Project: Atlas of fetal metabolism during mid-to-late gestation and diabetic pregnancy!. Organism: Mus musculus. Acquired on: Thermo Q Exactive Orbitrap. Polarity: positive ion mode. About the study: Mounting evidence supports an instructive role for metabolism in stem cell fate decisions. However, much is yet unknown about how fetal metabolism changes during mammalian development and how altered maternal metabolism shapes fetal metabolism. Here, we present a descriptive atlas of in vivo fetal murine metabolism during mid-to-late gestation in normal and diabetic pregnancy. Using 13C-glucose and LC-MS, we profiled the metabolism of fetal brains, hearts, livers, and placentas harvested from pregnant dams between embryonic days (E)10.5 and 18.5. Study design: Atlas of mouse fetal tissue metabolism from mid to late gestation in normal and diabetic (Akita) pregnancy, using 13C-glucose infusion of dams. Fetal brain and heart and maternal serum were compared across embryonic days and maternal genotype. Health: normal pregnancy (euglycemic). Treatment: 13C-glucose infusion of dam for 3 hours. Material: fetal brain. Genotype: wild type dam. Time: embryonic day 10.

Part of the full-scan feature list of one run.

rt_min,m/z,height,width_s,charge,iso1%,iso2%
12.10,435.145,1.5e4,20,-,-,-
12.10,429.141,1.4e4,17,-,-,-
12.10,112.076,1.4e4,30,-,-,-
12.10,212.072,1.3e4,24,-,-,-
12.10,475.168,1.3e4,13,-,-,-
12.10,229.154,1.1e4,60,-,-,-
12.10,413.176,9.9e3,17,-,-,-
12.10,211.072,9.9e3,30,-,-,-
12.10,380.170,9.5e3,29,-,-,-
12.10,73.065,8.7e3,178,-,-,-
12.10,431.011,8.3e3,17,-,-,-
12.10,376.341,8.3e3,39,-,-,-
12.10,117.091,7.9e3,29,-,-,-
12.10,427.040,7.6e3,23,-,-,-
12.10,226.107,7.3e3,84,-,-,-
12.10,278.211,7.1e3,240,-,-,-
12.10,118.052,7.1e3,46,-,-,-
12.10,351.045,7.0e3,13,-,-,-
12.10,346.044,7.0e3,17,-,-,-
12.10,171.053,5.4e3,126,-,-,-
12.10,138.066,5.4e3,27,-,-,-
12.10,159.124,5.0e3,54,-,-,-
12.15,147.066,2.1e5,20,-,-,-
12.15,147.107,1.2e5,29,-,-,-
12.15,212.059,7.2e4,23,-,-,-
12.15,174.124,4.1e4,29,-,-,-
12.15,231.069,2.8e4,30,-,-,-
12.15,399.144,1.7e4,43,-,-,-
12.15,225.090,1.6e4,33,-,-,-
12.15,332.185,1.4e4,74,-,-,-
12.15,324.062,1.3e4,30,-,-,-
12.15,74.024,1.0e4,49,-,-,-
12.15,212.148,9.9e3,461,-,-,-
12.15,146.117,8.4e3,205,-,-,-
12.15,144.138,7.4e3,41,-,-,-
12.15,118.100,7.3e3,94,-,-,-
12.15,104.043,6.6e3,27,-,-,-
12.15,150.076,6.5e3,285,-,-,-
12.21,147.094,1.5e5,30,-,-,-
12.21,212.010,4.6e4,49,-,-,-
